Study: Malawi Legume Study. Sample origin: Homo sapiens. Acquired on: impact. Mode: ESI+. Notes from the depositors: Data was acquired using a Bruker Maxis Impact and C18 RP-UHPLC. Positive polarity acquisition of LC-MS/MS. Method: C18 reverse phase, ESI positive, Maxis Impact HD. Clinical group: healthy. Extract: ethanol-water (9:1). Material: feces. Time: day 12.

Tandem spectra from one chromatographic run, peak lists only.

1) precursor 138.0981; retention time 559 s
-----
98.0709 <100>
-----

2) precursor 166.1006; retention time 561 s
-----
166.0985 <100>
148.0873 <4>
125.0886 <4>
125.0746 <3>
124.0864 <50>
107.0609 <2>
83.0593 <3>
-----

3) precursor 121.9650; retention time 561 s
-----
121.9654 <100>
120.0816 <13>
105.0658 <10>
-----

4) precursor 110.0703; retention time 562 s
-----
110.0705 <100>
97.0148 <14>
79.0299 <11>
-----

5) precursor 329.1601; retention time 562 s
-----
327.2543 <23>
327.1357 <24>
207.1232 <79>
197.0788 <23>
191.0638 <34>
158.9613 <59>
149.0688 <34>
124.0885 <25>
107.9721 <27>
90.9774 <100>
-----

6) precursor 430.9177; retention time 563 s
-----
429.2841 <43>
429.2451 <7>
428.3071 <12>
428.2308 <8>
261.0594 <6>
260.8716 <7>
226.9515 <100>
197.1008 <7>
158.9638 <19>
90.9767 <18>
-----

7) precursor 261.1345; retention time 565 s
-----
245.1407 <43>
243.0996 <54>
221.1775 <48>
189.0385 <46>
188.0358 <48>
178.0927 <50>
126.0241 <50>
124.0883 <63>
104.1350 <100>
90.9755 <78>
-----

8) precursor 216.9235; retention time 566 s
-----
215.2384 <32>
215.0905 <23>
202.0743 <15>
201.0999 <18>
191.1153 <24>
176.0868 <26>
148.0080 <23>
135.0889 <18>
90.9760 <92>
80.9471 <100>
-----

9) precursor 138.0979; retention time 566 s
-----
121.0759 <100>
97.0767 <65>
96.0799 <65>
-----

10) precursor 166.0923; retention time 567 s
-----
148.0854 <9>
125.0766 <11>
124.0864 <100>
123.0938 <6>
-----

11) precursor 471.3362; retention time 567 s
-----
471.3306 <100>
375.8698 <9>
337.1106 <14>
323.1270 <8>
295.8863 <12>
258.9968 <15>
226.9465 <10>
191.0230 <8>
147.0116 <8>
87.9754 <9>
-----

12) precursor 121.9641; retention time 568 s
-----
121.9656 <100>
108.0597 <12>
107.0607 <11>
104.0461 <10>
-----

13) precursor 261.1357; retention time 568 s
-----
261.1332 <100>
219.9967 <5>
215.9468 <5>
181.0996 <7>
165.0943 <5>
160.0888 <7>
158.9653 <10>
158.9244 <5>
126.0259 <7>
90.9817 <18>
-----

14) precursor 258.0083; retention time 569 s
-----
240.2725 <7>
228.1020 <10>
190.9068 <8>
190.8843 <6>
120.9849 <7>
108.9875 <10>
104.0098 <17>
98.0708 <6>
90.9759 <100>
87.9781 <13>
-----

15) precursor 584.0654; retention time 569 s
-----
584.0677 <57>
582.3670 <100>
581.3260 <35>
581.2844 <47>
494.8919 <44>
263.9604 <78>
216.9266 <25>
195.9751 <43>
158.9633 <31>
90.9779 <37>
-----

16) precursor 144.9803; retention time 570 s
-----
144.9807 <34>
131.9620 <11>
121.9660 <100>
-----

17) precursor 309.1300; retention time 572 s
-----
309.1303 <100>
307.1895 <33>
307.1594 <33>
291.2574 <9>
209.1212 <10>
191.1514 <11>
168.0414 <11>
158.9689 <12>
126.1609 <12>
90.9744 <9>
-----

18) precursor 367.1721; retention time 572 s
-----
365.1378 <100>
291.1613 <9>
269.0929 <6>
252.8691 <7>
233.0287 <21>
175.1611 <9>
163.0746 <10>
121.0635 <7>
104.0077 <11>
95.0821 <6>
-----

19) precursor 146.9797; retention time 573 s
-----
146.9800 <39>
133.9573 <6>
124.9669 <10>
123.9643 <100>
104.0449 <6>
-----

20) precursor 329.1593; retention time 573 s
-----
329.1563 <100>
327.1429 <11>
295.2267 <7>
283.1440 <12>
248.1744 <7>
207.1268 <15>
192.0745 <8>
158.9650 <16>
90.9750 <24>
87.9736 <11>
-----

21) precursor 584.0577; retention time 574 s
-----
582.3661 <100>
581.3950 <20>
581.3190 <22>
566.7531 <16>
399.9340 <34>
331.9464 <40>
303.9500 <20>
226.9543 <22>
195.9693 <29>
191.0733 <19>
-----

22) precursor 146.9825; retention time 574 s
-----
146.9792 <30>
133.9583 <5>
123.9633 <100>
-----

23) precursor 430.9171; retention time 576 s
-----
429.2834 <37>
428.3176 <24>
361.0116 <8>
294.9439 <9>
226.9521 <100>
182.8963 <9>
181.0789 <8>
148.0897 <9>
126.0292 <10>
90.9758 <34>
-----

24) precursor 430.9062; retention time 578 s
-----
429.2895 <34>
429.2440 <13>
428.3025 <23>
261.1075 <10>
250.2876 <12>
226.9518 <100>
158.9632 <32>
148.0087 <14>
120.9835 <10>
90.9755 <26>
-----

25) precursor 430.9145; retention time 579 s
-----
429.2825 <36>
428.3098 <25>
255.0117 <8>
228.9592 <9>
226.9507 <100>
218.9140 <8>
158.9634 <27>
155.9628 <9>
90.9768 <9>
87.9765 <13>
-----

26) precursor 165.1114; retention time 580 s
-----
165.1109 <58>
149.0845 <7>
148.0893 <19>
139.0956 <5>
125.0889 <9>
124.0864 <100>
124.0633 <10>
123.0914 <10>
94.0260 <7>
82.0264 <7>
-----

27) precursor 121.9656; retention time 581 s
-----
121.9654 <100>
95.0494 <5>
-----

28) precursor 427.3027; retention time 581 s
-----
427.2990 <100>
425.2137 <12>
393.3071 <7>
237.1220 <11>
236.1329 <6>
233.0317 <6>
226.9523 <24>
216.9237 <7>
190.9047 <8>
90.9751 <28>
-----

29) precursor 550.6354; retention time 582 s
-----
550.6295 <100>
547.3785 <10>
447.1114 <11>
391.2267 <8>
352.9129 <8>
299.3558 <9>
298.3420 <11>
243.9448 <9>
226.9531 <13>
124.0789 <8>
-----

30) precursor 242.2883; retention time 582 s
-----
242.2866 <100>
226.1904 <6>
213.9785 <7>
199.1203 <11>
199.0959 <5>
195.9652 <11>
107.9629 <6>
90.9734 <9>
86.9897 <9>
-----

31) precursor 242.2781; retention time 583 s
-----
199.0985 <49>
194.9369 <41>
186.1095 <59>
175.9605 <36>
174.9119 <34>
174.0612 <41>
158.9629 <57>
107.9674 <54>
90.9778 <100>
87.9751 <36>
-----

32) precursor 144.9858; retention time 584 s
-----
131.9625 <12>
121.9657 <100>
-----

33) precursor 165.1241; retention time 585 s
-----
149.0667 <5>
148.0899 <11>
125.0885 <8>
125.0735 <7>
124.0868 <100>
124.0351 <7>
123.0930 <7>
83.0596 <6>
-----

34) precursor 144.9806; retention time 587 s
-----
144.9813 <35>
131.9616 <10>
123.9629 <6>
121.9657 <100>
-----

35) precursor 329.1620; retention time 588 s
-----
310.0881 <28>
283.1483 <32>
261.0134 <29>
240.2792 <34>
207.1226 <42>
197.0752 <32>
191.0271 <29>
162.9073 <27>
148.0070 <25>
90.9757 <100>
-----

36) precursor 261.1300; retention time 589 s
-----
261.1320 <100>
259.1791 <7>
203.0884 <5>
196.9721 <6>
174.0709 <7>
149.0161 <8>
126.0274 <19>
104.9906 <6>
91.9799 <8>
90.9777 <18>
-----

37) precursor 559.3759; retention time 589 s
-----
559.3816 <100>
557.4080 <15>
556.4316 <11>
556.3743 <12>
297.1341 <11>
295.8953 <11>
279.1612 <13>
226.9520 <12>
218.9230 <10>
90.9774 <17>
-----

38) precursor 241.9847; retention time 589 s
-----
241.9883 <48>
201.1231 <44>
195.9624 <39>
158.0959 <42>
148.0985 <42>
146.0580 <48>
125.0780 <55>
107.9656 <100>
106.9500 <55>
85.0984 <44>
-----

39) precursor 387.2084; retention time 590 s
-----
385.2915 <42>
385.2560 <100>
371.2458 <36>
341.1945 <60>
216.9262 <31>
195.9763 <45>
170.0288 <27>
169.0398 <46>
168.0373 <33>
90.9755 <31>
-----

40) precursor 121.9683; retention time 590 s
-----
121.9654 <100>
113.1192 <9>
106.0666 <7>
83.0583 <13>
-----

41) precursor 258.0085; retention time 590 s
-----
256.2672 <12>
256.1646 <8>
191.0217 <11>
190.0153 <18>
175.0620 <7>
155.9599 <8>
147.0131 <12>
105.0016 <12>
104.0079 <12>
90.9757 <100>
-----

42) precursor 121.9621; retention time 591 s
-----
122.0977 <83>
122.0696 <14>
121.9658 <100>
-----

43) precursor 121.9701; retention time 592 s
-----
95.0573 <100>
-----

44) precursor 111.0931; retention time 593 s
-----
111.0910 <100>
107.0040 <12>
106.0138 <6>
96.9592 <9>
-----

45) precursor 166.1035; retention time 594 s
-----
151.0005 <4>
125.0839 <21>
124.0868 <100>
124.0657 <5>
84.0464 <6>
-----

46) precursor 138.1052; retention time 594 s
-----
138.1031 <100>
116.9702 <6>
-----

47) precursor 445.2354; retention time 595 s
-----
445.2390 <100>
443.3355 <57>
443.2203 <9>
399.9385 <9>
331.9554 <12>
281.9795 <8>
264.9680 <8>
195.9721 <15>
123.0428 <15>
105.0031 <14>
-----

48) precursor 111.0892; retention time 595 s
-----
111.0921 <100>
98.0090 <9>
93.0314 <11>
-----

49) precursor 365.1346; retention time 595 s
-----
365.1363 <100>
363.2604 <7>
243.1061 <7>
235.9683 <10>
226.9493 <51>
213.9767 <6>
191.0181 <9>
159.9554 <6>
158.9639 <68>
90.9746 <41>
-----

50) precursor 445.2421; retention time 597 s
-----
445.2397 <100>
443.3345 <62>
443.2607 <28>
443.2216 <8>
331.9523 <13>
255.0625 <8>
197.0773 <5>
195.9717 <23>
184.8912 <7>
90.9752 <9>
-----

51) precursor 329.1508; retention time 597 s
-----
299.1311 <21>
283.1497 <48>
255.1277 <24>
215.1221 <22>
183.0599 <28>
165.1149 <40>
164.1307 <21>
120.9814 <20>
90.9748 <100>
88.0007 <20>
-----

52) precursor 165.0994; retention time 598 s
-----
149.0766 <6>
148.0869 <14>
125.0695 <5>
124.0867 <100>
107.0616 <22>
85.0378 <4>
84.0416 <8>
83.0583 <14>
-----

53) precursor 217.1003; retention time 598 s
-----
202.1035 <16>
201.0990 <15>
193.0280 <20>
175.0986 <20>
148.0125 <25>
135.0591 <21>
122.0720 <13>
90.9753 <83>
82.9391 <28>
80.9481 <100>
-----

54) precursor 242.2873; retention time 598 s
-----
242.2864 <100>
213.1239 <7>
202.1454 <7>
184.8774 <8>
175.0340 <9>
158.9678 <8>
143.0872 <8>
107.9646 <11>
99.1149 <6>
87.9708 <9>
-----

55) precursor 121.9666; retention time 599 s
-----
121.9661 <100>
83.0599 <10>
-----

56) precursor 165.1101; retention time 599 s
-----
165.1132 <24>
149.0798 <5>
148.0859 <17>
147.0904 <6>
125.1001 <7>
125.0748 <13>
124.0867 <100>
121.0750 <5>
107.0600 <5>
84.0455 <12>
-----

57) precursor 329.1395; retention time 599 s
-----
290.2068 <19>
195.9739 <20>
190.9024 <19>
158.9642 <34>
148.0186 <21>
137.0563 <19>
124.0772 <23>
91.9775 <33>
90.9757 <100>
87.9758 <35>
-----

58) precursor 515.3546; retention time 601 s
-----
515.3539 <100>
513.3460 <9>
399.9348 <23>
331.9489 <15>
263.9750 <11>
244.1772 <12>
195.9730 <13>
109.0980 <8>
87.9825 <14>
81.0710 <9>
-----

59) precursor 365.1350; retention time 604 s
-----
365.1363 <100>
363.2671 <13>
363.1456 <9>
255.0025 <9>
226.9512 <29>
209.0755 <8>
181.0783 <9>
159.9829 <7>
158.9661 <28>
90.9755 <37>
-----

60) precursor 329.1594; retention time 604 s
-----
329.1574 <100>
327.1716 <10>
282.2981 <8>
227.0998 <7>
191.0177 <7>
189.1127 <8>
165.1236 <8>
158.9658 <9>
148.0077 <7>
90.9754 <35>
-----

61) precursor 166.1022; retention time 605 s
-----
150.0707 <5>
149.0694 <5>
148.0867 <13>
125.0859 <15>
125.0730 <12>
124.0866 <100>
107.0599 <6>
-----

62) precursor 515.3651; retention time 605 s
-----
515.3583 <100>
399.9214 <17>
380.9959 <12>
331.9473 <18>
195.9678 <12>
158.9654 <12>
152.9623 <13>
111.1224 <11>
106.9643 <12>
90.9721 <18>
-----

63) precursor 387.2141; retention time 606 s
-----
385.2571 <100>
385.1807 <37>
341.1942 <73>
283.1543 <30>
191.0172 <53>
169.0316 <49>
151.0058 <31>
148.0080 <44>
87.9760 <40>
80.9459 <35>
-----

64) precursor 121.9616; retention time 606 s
-----
121.9646 <100>
103.9467 <13>
-----

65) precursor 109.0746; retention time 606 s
-----
109.0761 <100>
93.0267 <4>
-----

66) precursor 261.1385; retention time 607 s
-----
220.0747 <13>
219.1359 <19>
203.1606 <14>
193.0054 <12>
188.1199 <14>
162.1214 <29>
157.0983 <14>
132.0641 <21>
105.0067 <18>
90.9757 <100>
-----

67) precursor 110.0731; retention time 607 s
-----
110.0713 <100>
108.5177 <6>
108.3181 <17>
98.5125 <11>
81.4282 <10>
-----

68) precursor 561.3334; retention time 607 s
-----
559.5203 <69>
559.4609 <9>
559.3782 <100>
559.3033 <7>
513.3657 <13>
326.9232 <7>
295.8942 <12>
226.9527 <16>
158.9658 <14>
90.9782 <12>
-----

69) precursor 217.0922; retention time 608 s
-----
199.0895 <26>
177.0738 <17>
174.0890 <28>
173.9932 <56>
157.1380 <22>
150.1154 <19>
148.0107 <43>
136.0953 <20>
80.9474 <100>
-----

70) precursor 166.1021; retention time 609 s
-----
148.0863 <12>
125.0818 <7>
124.0862 <100>
-----

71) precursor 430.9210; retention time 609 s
-----
429.2762 <23>
428.3010 <12>
428.2441 <5>
387.3364 <5>
294.9339 <11>
226.9518 <100>
159.9687 <7>
158.9646 <24>
90.9757 <17>
87.0442 <5>
-----

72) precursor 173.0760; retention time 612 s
-----
173.0772 <100>
159.0894 <5>
158.0684 <7>
131.0591 <6>
131.0433 <7>
130.0600 <21>
93.0563 <7>
-----

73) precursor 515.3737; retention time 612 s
-----
513.3625 <51>
513.2719 <69>
512.3715 <46>
512.2535 <48>
325.1656 <48>
263.9585 <100>
226.9528 <60>
184.8923 <47>
138.0713 <53>
101.0704 <46>
-----

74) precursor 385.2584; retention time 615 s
-----
385.2590 <84>
383.2749 <100>
383.2306 <18>
342.0140 <23>
255.1270 <18>
237.1082 <20>
190.0147 <16>
168.0396 <33>
153.0509 <18>
148.0108 <36>
-----

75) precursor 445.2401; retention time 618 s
-----
445.2400 <100>
443.3376 <22>
443.2957 <16>
443.2212 <23>
399.9395 <13>
331.9442 <14>
331.9180 <11>
237.1172 <14>
195.9710 <17>
80.9449 <10>
-----

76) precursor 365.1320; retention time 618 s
-----
365.1370 <94>
231.0620 <6>
230.9865 <10>
227.9514 <11>
226.9531 <100>
207.0946 <8>
195.0343 <7>
191.0678 <6>
158.9635 <54>
90.9749 <37>
-----

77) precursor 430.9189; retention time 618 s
-----
429.2780 <27>
428.3110 <7>
362.9373 <5>
227.9594 <6>
226.9516 <100>
219.1387 <4>
158.9646 <9>
90.9760 <18>
87.9785 <4>
-----

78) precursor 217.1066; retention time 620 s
-----
217.1036 <100>
177.0591 <4>
176.1205 <4>
173.1102 <3>
158.9701 <3>
135.0904 <3>
90.9761 <6>
82.9452 <4>
80.9476 <21>
80.9265 <3>
-----

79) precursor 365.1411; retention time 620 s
-----
365.1379 <100>
363.2221 <10>
363.1774 <11>
252.8802 <9>
226.9504 <72>
158.9624 <32>
152.9620 <10>
99.0828 <7>
90.9763 <51>
82.9455 <11>
-----

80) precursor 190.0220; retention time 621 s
-----
149.0662 <10>
148.0837 <14>
141.0610 <10>
133.0722 <8>
108.0681 <8>
104.9989 <13>
104.0077 <100>
87.9779 <32>
87.0142 <10>
84.0425 <10>
-----

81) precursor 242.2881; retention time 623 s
-----
227.1147 <48>
200.0841 <46>
195.9688 <100>
184.8938 <54>
175.0437 <46>
173.0807 <56>
144.0498 <60>
107.9545 <52>
102.0632 <48>
87.9737 <44>
-----

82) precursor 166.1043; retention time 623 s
-----
125.0774 <10>
124.0871 <100>
-----

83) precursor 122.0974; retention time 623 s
-----
122.0947 <100>
95.0636 <13>
83.0557 <7>
81.0603 <14>
-----

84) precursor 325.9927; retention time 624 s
-----
195.9667 <9>
177.0986 <11>
158.9654 <56>
148.0076 <11>
143.9726 <12>
137.0572 <18>
120.9860 <14>
104.0061 <12>
90.9757 <100>
80.9456 <13>
-----

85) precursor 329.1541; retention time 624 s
-----
327.1581 <100>
268.3030 <53>
223.9555 <45>
223.0930 <47>
193.0093 <45>
124.0888 <70>
105.0028 <42>
91.0579 <53>
90.9771 <89>
87.9762 <55>
-----

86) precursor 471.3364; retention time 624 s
-----
320.2706 <63>
310.9119 <58>
295.8900 <100>
241.1387 <71>
234.0161 <71>
231.0832 <65>
227.0565 <69>
175.0341 <54>
173.9770 <56>
87.9780 <69>
-----

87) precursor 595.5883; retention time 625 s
-----
593.2935 <18>
505.9442 <27>
504.9281 <100>
436.9406 <38>
368.9513 <40>
331.9498 <28>
300.9506 <19>
263.9595 <25>
226.9511 <15>
195.9688 <50>
-----

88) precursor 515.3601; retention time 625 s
-----
515.3567 <100>
421.9620 <11>
399.9379 <36>
351.0841 <11>
263.9579 <14>
226.9469 <16>
195.9713 <11>
175.0389 <8>
134.0947 <9>
123.0481 <9>
-----

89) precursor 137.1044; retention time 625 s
-----
137.1078 <100>
97.0772 <8>
79.0534 <8>
-----

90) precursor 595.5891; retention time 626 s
-----
593.6027 <19>
537.5508 <16>
505.9252 <30>
504.9264 <100>
436.9388 <16>
368.9487 <32>
263.9620 <22>
235.9687 <49>
226.9520 <41>
195.9683 <52>
-----

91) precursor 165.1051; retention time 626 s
-----
149.0802 <5>
148.0861 <8>
125.0896 <8>
124.0862 <100>
123.0951 <4>
84.0418 <4>
81.0421 <5>
-----

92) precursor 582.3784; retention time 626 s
-----
582.3723 <54>
538.5361 <22>
537.5408 <58>
399.9336 <25>
331.9441 <30>
283.2798 <19>
282.2796 <100>
263.9581 <39>
226.9543 <29>
195.9724 <27>
-----

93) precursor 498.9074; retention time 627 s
-----
497.2545 <18>
363.3026 <12>
362.9165 <12>
360.9839 <10>
263.0004 <13>
257.1109 <10>
226.9492 <100>
190.7975 <10>
158.9655 <37>
90.9753 <45>
-----

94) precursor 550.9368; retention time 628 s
-----
549.3093 <38>
548.4460 <41>
345.0311 <38>
299.3508 <47>
298.3488 <78>
229.1433 <89>
226.9530 <100>
195.9699 <41>
170.0341 <35>
101.0733 <51>
-----

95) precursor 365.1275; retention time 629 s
-----
362.3329 <8>
281.1766 <9>
236.1293 <7>
230.9959 <10>
226.9541 <75>
193.0846 <9>
161.0155 <7>
158.9644 <51>
99.0476 <9>
90.9753 <100>
-----

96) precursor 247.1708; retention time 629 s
-----
247.1682 <25>
205.0717 <6>
187.1249 <6>
165.1129 <16>
163.1201 <7>
158.0392 <7>
132.9892 <7>
125.0938 <7>
124.0866 <100>
107.0562 <7>
-----

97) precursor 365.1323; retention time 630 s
-----
365.1324 <100>
363.1818 <13>
298.9772 <20>
230.9875 <8>
226.9513 <77>
195.9724 <10>
181.0889 <8>
161.0599 <10>
158.9660 <54>
90.9759 <55>
-----

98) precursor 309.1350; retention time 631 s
-----
309.1304 <100>
307.2107 <14>
307.1490 <22>
307.1133 <8>
266.1510 <9>
263.9430 <14>
209.0860 <10>
195.9718 <13>
171.0420 <15>
152.9624 <9>
-----
